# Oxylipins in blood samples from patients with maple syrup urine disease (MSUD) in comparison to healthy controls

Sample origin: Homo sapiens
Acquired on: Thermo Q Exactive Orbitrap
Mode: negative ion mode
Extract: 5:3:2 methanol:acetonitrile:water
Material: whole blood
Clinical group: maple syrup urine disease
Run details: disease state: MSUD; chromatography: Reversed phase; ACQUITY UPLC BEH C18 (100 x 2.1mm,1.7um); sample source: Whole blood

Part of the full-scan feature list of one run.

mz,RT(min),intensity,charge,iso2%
160.940,0.69,5.7e5,-,-
598.477,0.69,5.6e5,-,-
168.857,0.69,1.8e6,-,-
284.775,0.69,1.8e6,-,-
374.682,0.69,1.4e6,-,-
150.886,0.69,1.3e6,-,-
392.653,0.69,1.3e6,-,-
376.679,0.69,1.2e6,-,-
286.772,0.69,1.1e6,-,-
204.004,0.69,1.1e6,-,-
450.612,0.69,1.1e6,-,-
181.965,0.69,1.0e6,-,-
282.778,0.69,1.0e6,-,-
524.544,0.69,9.8e5,-,-
277.074,0.69,9.7e5,-,-
448.614,0.69,9.6e5,-,-
267.073,0.69,9.6e5,-,-
144.966,0.69,9.2e5,-,-
241.960,0.69,7.6e5,-,-
367.105,0.69,7.4e5,-,-
452.609,0.69,7.1e5,-,-
434.637,0.69,7.0e5,-,-
186.828,0.69,7.0e5,-,-
358.708,0.69,6.7e5,-,-
506.572,0.69,6.3e5,-,-
432.640,0.69,6.2e5,-,-
658.433,0.69,6.1e5,-,-
185.993,0.69,5.9e5,-,-
510.567,0.69,5.9e5,-,-
170.854,0.69,5.8e5,-,-
538.521,0.69,5.5e5,-,-
275.054,0.70,1.2e6,-,-
152.883,0.70,1.2e6,-,-
180.999,0.70,6.7e5,-,-
187.041,0.70,6.4e5,-,-
215.032,0.70,9.4e7,1,33
128.034,0.70,1.1e7,1,-
135.030,0.70,9.6e6,1,2
129.054,0.70,2.1e6,-,-
199.037,0.70,1.9e6,-,-
131.045,0.70,1.8e6,-,-
171.007,0.70,1.7e6,-,-
256.059,0.70,1.6e6,-,-
202.997,0.70,1.2e6,-,-
115.002,0.70,1.2e6,-,-
217.047,0.70,1.0e6,-,-
131.081,0.70,8.0e5,-,-
243.062,0.70,7.0e5,-,-
130.061,0.70,6.8e5,-,-
117.018,0.70,5.9e5,-,-
258.056,0.70,5.4e5,-,-
167.020,0.71,4.1e7,1,-
146.045,0.71,1.7e7,1,-
124.006,0.71,1.2e7,1,5
132.029,0.71,1.0e7,-,-
133.013,0.71,7.8e6,1,-
306.077,0.71,3.1e6,-,-
377.086,0.71,2.9e6,1,31
191.019,0.71,2.1e6,1,-
279.039,0.71,1.8e6,1,33
115.039,0.71,1.3e6,-,-
147.029,0.71,1.3e6,-,-
197.031,0.71,1.2e6,-,-
183.015,0.71,9.8e5,-,-
151.025,0.71,8.3e5,-,-
174.087,0.71,7.5e5,-,-
149.044,0.71,6.8e5,-,-
168.017,0.71,6.8e5,-,-
201.034,0.71,5.9e5,-,-
195.050,0.72,4.9e6,1,-
135.893,0.72,2.3e6,-,-
137.891,0.72,7.1e5,-,-
165.039,0.72,6.9e5,-,-
134.893,0.73,1.9e7,-,-
136.890,0.73,5.8e6,-,-
118.898,0.73,1.9e6,-,-
649.101,0.73,1.4e6,1,17
347.040,0.75,3.2e7,1,2
611.145,0.75,1.1e7,1,9
346.056,0.75,8.2e6,1,-
259.022,0.75,3.8e6,1,5
168.990,0.75,3.7e6,1,-
116.927,0.75,3.0e6,-,-
150.888,0.75,2.0e6,-,-
132.945,0.75,1.9e6,-,-
277.033,0.75,1.8e6,1,-
199.804,0.75,1.6e6,-,-
352.997,0.75,1.4e6,1,48
229.011,0.75,1.3e6,-,-
261.038,0.75,8.8e5,-,-
233.078,0.75,8.1e5,-,-
305.069,0.75,7.6e5,2,-
177.039,0.75,7.4e5,-,-
157.036,0.75,7.0e5,-,-
134.942,0.75,7.0e5,-,-
247.093,0.75,6.8e5,-,-
152.885,0.75,6.7e5,-,-
300.005,0.75,5.9e5,-,-
120.895,0.75,5.4e5,-,-
291.083,0.76,1.2e8,1,2
343.995,0.76,4.0e7,1,2
338.989,0.76,2.3e7,1,3
348.001,0.76,4.7e6,1,-
197.807,0.76,3.2e6,-,-
341.999,0.76,2.4e6,1,-
369.006,0.76,2.2e6,1,9
426.022,0.76,2.2e6,-,-
362.051,0.76,2.1e6,1,-
290.088,0.76,1.5e6,-,-
376.945,0.76,1.3e6,-,-
194.946,0.76,1.0e6,-,-
215.067,0.76,8.6e5,-,-
232.902,0.76,8.1e5,-,-
427.016,0.76,7.9e5,-,-
302.908,0.76,7.9e5,-,-
130.086,0.76,7.5e5,-,-
116.070,0.76,6.7e5,-,-
411.043,0.76,6.4e5,-,-
338.067,0.76,6.2e5,-,-
184.985,0.76,1.2e6,-,-
360.971,0.76,6.7e5,-,-
444.033,0.76,6.0e5,-,-
558.064,0.76,5.4e5,1,-
445.017,0.77,1.4e6,1,-
308.978,0.77,7.1e5,-,-
461.082,0.77,6.7e5,-,-
604.070,0.77,6.0e5,-,-
389.061,0.77,1.5e6,1,-
565.048,0.77,9.1e5,1,-
176.935,0.77,8.3e5,-,-
195.810,0.78,2.3e6,1,-
166.974,0.78,1.9e6,-,-
264.952,0.79,1.7e7,1,2
389.051,0.80,9.6e5,1,5
100.998,0.85,5.8e5,-,-
119.034,0.86,8.2e5,-,-
611.145,0.87,1.7e7,1,10
164.071,0.87,1.2e7,1,-
128.034,0.87,1.2e7,1,-
203.082,0.87,9.3e6,1,-
130.086,0.87,7.9e6,1,-
180.999,0.87,7.1e6,1,-
213.026,0.87,3.6e6,1,-
197.031,0.87,3.4e6,1,-
306.077,0.87,2.8e6,1,5
170.020,0.87,2.5e6,-,-
117.018,0.87,2.0e6,-,-
135.030,0.87,1.9e6,-,-
191.019,0.87,1.3e6,-,-
443.124,0.87,1.2e6,1,-
130.050,0.87,1.0e6,-,-
180.066,0.87,9.8e5,-,-
290.088,0.87,9.5e5,-,-
133.013,0.87,9.1e5,-,-
165.041,0.87,9.0e5,-,-
229.058,0.87,8.7e5,-,-
147.029,0.87,8.5e5,-,-
245.114,0.87,7.9e5,-,-
219.077,0.87,7.8e5,-,-
709.120,0.87,7.7e5,1,-
125.023,0.87,7.7e5,-,-
418.129,0.87,7.4e5,-,-
195.051,0.87,7.3e5,-,-
373.209,0.87,6.8e5,-,-
115.002,0.87,6.6e5,-,-
231.044,0.87,6.0e5,-,-
320.063,0.87,5.7e5,-,-
131.033,0.87,5.5e5,-,-
147.044,0.87,5.4e5,-,-
153.066,0.87,5.4e5,-,-
343.995,0.87,3.6e7,-,-
291.083,0.87,3.6e7,1,2
347.040,0.87,1.7e7,1,3
103.039,0.87,4.2e6,1,-
146.045,0.87,1.2e6,-,-
132.029,0.87,1.2e6,-,-
633.128,0.87,1.2e6,1,8
649.101,0.87,1.1e6,1,23
168.990,0.87,9.9e5,-,-
259.130,0.87,7.9e5,-,-
445.019,0.87,6.1e5,-,-
305.069,0.87,5.7e5,2,-
215.067,0.87,5.7e5,-,-
300.005,0.87,5.7e5,-,-
179.057,0.88,4.7e6,1,3
215.032,0.88,1.3e6,-,-
302.908,0.88,6.0e5,-,-
124.006,0.88,5.6e5,-,-
145.061,0.88,5.5e5,-,-
338.989,0.89,1.4e7,1,-
116.927,0.89,5.2e6,-,-
348.001,0.89,4.5e6,1,-
369.006,0.89,4.3e6,1,7
344.998,0.89,4.3e6,1,23
342.000,0.89,2.3e6,-,-
362.051,0.89,1.4e6,-,-
313.066,0.89,1.3e6,1,-
259.022,0.89,1.3e6,-,-
329.039,0.89,1.0e6,1,-
352.997,0.89,6.5e5,-,-
376.945,0.89,6.5e5,-,-
565.048,0.89,6.5e5,-,-
604.070,0.89,5.6e5,-,-
233.078,0.89,5.5e5,-,-
367.010,0.89,5.4e5,-,-
184.985,0.90,7.1e5,-,-
115.039,0.90,6.5e6,1,-
134.893,0.90,1.4e6,-,-
154.927,0.90,6.4e5,-,-
181.050,0.92,1.6e6,1,-
213.033,0.92,1.0e6,-,-
363.120,0.93,6.4e5,1,-
163.062,0.93,1.0e6,1,-
130.040,0.93,8.6e5,-,-
175.062,0.93,5.5e5,-,-
106.040,0.94,8.4e6,1,-
109.039,0.94,3.5e6,-,-
136.050,0.94,1.6e6,-,-
122.035,0.94,1.6e6,-,-
148.050,0.94,1.3e6,-,-
132.055,0.94,1.1e6,-,-
125.034,0.94,1.0e6,-,-
134.035,0.94,9.6e5,-,-
107.035,0.94,8.7e5,-,-
121.039,0.94,8.6e5,-,-
107.024,0.94,8.1e5,-,-
145.051,0.94,8.0e5,-,-
140.045,0.94,7.5e5,-,-
121.051,0.94,6.5e5,-,-
111.019,0.94,5.9e5,-,-
162.066,0.95,6.0e5,-,-
264.952,0.96,1.7e7,1,2
426.022,0.96,2.2e6,-,-
360.971,0.97,9.1e5,-,-
125.071,0.98,8.4e5,-,-
123.031,1.00,7.1e5,-,-
138.055,1.01,1.2e7,1,-
182.045,1.01,1.7e6,1,-
285.990,1.01,6.7e5,-,-
190.054,1.03,3.6e6,1,4
247.014,1.06,7.9e5,-,-
257.101,1.06,5.9e5,-,-
143.070,1.06,5.6e5,-,-
237.014,1.06,5.5e5,-,-
117.054,1.06,7.0e7,1,1
172.039,1.06,1.1e6,1,-
175.013,1.06,7.9e5,-,-
185.042,1.07,1.1e6,1,-
377.136,1.09,1.1e6,1,-
204.981,1.09,8.4e5,-,-
172.990,1.10,7.1e6,1,5
116.927,1.11,6.8e6,-,-
263.104,1.11,2.6e6,1,-
212.002,1.13,1.8e6,-,-
129.054,1.14,2.7e7,1,1
359.125,1.17,1.9e6,1,-
224.056,1.17,1.1e6,1,-
286.934,1.18,1.5e6,-,-
178.050,1.19,6.7e5,-,-
351.998,1.19,5.9e5,-,-
116.927,1.21,6.2e6,-,-
155.082,1.28,1.0e6,-,-
113.071,1.28,8.9e5,-,-
140.070,1.28,6.0e5,-,-
208.061,1.35,9.2e5,1,-
121.028,1.46,1.4e6,-,-
127.086,1.46,7.2e5,-,-
363.869,1.47,8.6e5,-,-
116.927,1.48,6.9e6,-,-
187.006,1.55,2.1e7,1,4
116.927,1.55,7.4e6,-,-
131.070,1.55,4.2e6,1,-
149.071,1.63,5.4e5,-,-
116.927,1.65,7.2e6,-,-
126.055,1.66,7.5e5,-,-
127.050,1.66,6.8e5,-,-
146.960,1.78,5.8e5,-,-
106.040,1.79,8.0e6,1,-
150.066,1.79,1.6e6,-,-
120.055,1.79,1.1e6,1,-
164.082,1.79,9.7e5,-,-
123.055,1.79,8.8e5,-,-
163.062,1.79,8.5e5,-,-
124.050,1.79,7.7e5,-,-
107.035,1.79,7.5e5,-,-
145.051,1.79,7.0e5,-,-
110.035,1.79,6.9e5,-,-
121.051,1.79,6.0e5,-,-
140.045,1.79,5.5e5,-,-
116.927,1.81,7.8e6,-,-
178.098,1.81,1.5e6,-,-
166.098,1.81,5.9e5,-,-
117.927,1.84,1.0e6,-,-
106.040,1.85,7.0e6,-,-
204.066,1.85,9.0e5,1,-
116.927,1.86,8.6e6,-,-
295.028,1.88,1.4e6,1,4
238.072,1.90,6.8e5,1,-
359.125,1.92,8.9e6,1,3
381.107,1.92,7.1e5,1,-
202.090,1.93,1.9e6,-,-
434.197,1.93,8.5e5,1,-
254.067,1.96,8.9e5,1,-
534.213,1.96,5.7e5,1,-
252.045,1.96,1.2e6,1,4
164.926,1.98,6.2e5,-,-
516.202,1.98,1.3e6,1,-
499.187,2.00,6.4e5,1,-
144.044,2.03,2.0e6,1,-
238.072,2.04,2.7e6,1,-
130.086,2.04,1.8e6,-,-
116.070,2.04,7.2e5,-,-
294.056,2.04,7.1e6,1,4
151.039,2.05,1.6e6,1,-
460.176,2.06,7.9e6,1,3
482.158,2.06,7.4e5,1,-
143.070,2.07,6.0e5,-,-
432.181,2.08,6.5e6,1,3
187.097,2.08,1.7e6,1,-
492.203,2.08,8.7e5,1,-
306.077,2.08,8.7e5,-,-
454.163,2.08,5.8e5,1,-
495.151,2.11,1.6e7,1,5
517.133,2.11,1.1e6,1,5
189.113,2.11,8.7e5,1,-
474.192,2.12,2.1e6,1,-
116.927,2.13,7.4e6,-,-
224.062,2.13,8.9e5,2,-
313.120,2.17,4.3e6,1,2
331.130,2.18,5.7e5,1,-
174.955,2.21,4.5e6,-,-
158.975,2.21,2.1e6,-,-
389.136,2.21,1.0e6,1,-
255.114,2.22,1.4e6,1,-
462.178,2.22,1.6e6,1,3
158.975,2.24,2.0e6,-,-
134.060,2.25,3.7e6,1,-
189.113,2.25,6.4e5,-,-
313.120,2.26,4.9e6,1,2
116.927,2.27,7.0e6,-,-
530.218,2.28,1.4e6,1,-
213.022,2.29,2.2e6,1,5
145.086,2.29,5.3e6,1,-
474.192,2.31,5.6e5,1,-
158.975,2.31,2.1e6,-,-
178.050,2.32,2.2e6,-,-
134.046,2.34,2.3e6,1,-
162.055,2.34,2.9e6,1,-
174.955,2.36,4.8e6,-,-
407.208,2.36,6.0e5,1,-
369.174,2.41,6.5e5,1,-
313.120,2.42,2.9e6,1,2
405.119,2.42,1.6e6,1,3
158.975,2.43,2.1e6,-,-
271.109,2.43,9.9e5,1,-
259.112,2.46,3.1e6,1,5
116.927,2.47,6.5e6,-,-
225.124,2.47,7.7e5,1,-
225.113,2.48,7.6e5,1,-
158.975,2.49,2.1e6,-,-
424.155,2.52,7.9e5,1,-
656.287,2.53,5.9e5,1,-
313.120,2.57,4.3e6,1,2
171.102,2.58,8.4e5,1,-
227.129,2.62,1.3e6,1,-
208.061,2.64,4.4e6,1,-
164.071,2.64,3.9e6,1,-
367.159,2.64,7.0e6,1,4
192.066,2.66,7.1e5,1,-
500.208,2.67,7.8e5,1,-
174.955,2.68,5.6e6,-,-
313.120,2.68,4.4e6,1,2
174.955,2.70,5.3e6,-,-
336.658,2.73,7.2e5,2,-
369.174,2.76,2.1e6,1,4
158.975,2.76,2.0e6,-,-
446.292,2.76,8.9e5,1,-
616.291,2.76,6.9e5,1,-
242.176,2.78,4.2e6,1,1
319.119,2.79,3.1e6,1,2
157.086,2.79,7.7e5,1,-
112.984,2.81,2.3e6,-,-
369.228,2.81,1.5e6,1,3
169.086,2.82,1.3e6,1,-
397.206,2.84,7.5e5,1,6
213.113,2.84,7.3e5,1,-
171.102,2.89,8.0e5,1,-
127.112,2.89,6.4e5,1,-
221.082,2.92,9.4e5,1,-
369.174,2.93,6.1e6,1,4
267.114,2.94,1.0e6,1,-
174.955,2.95,5.6e6,-,-
158.975,2.95,2.1e6,-,-
173.117,2.96,5.8e5,1,-
371.190,2.96,8.4e5,1,5
448.307,2.98,5.6e5,1,-
329.234,3.02,6.8e6,1,2
267.114,3.02,1.5e6,1,-
659.171,3.02,7.8e5,1,11
397.221,3.02,6.5e5,1,-
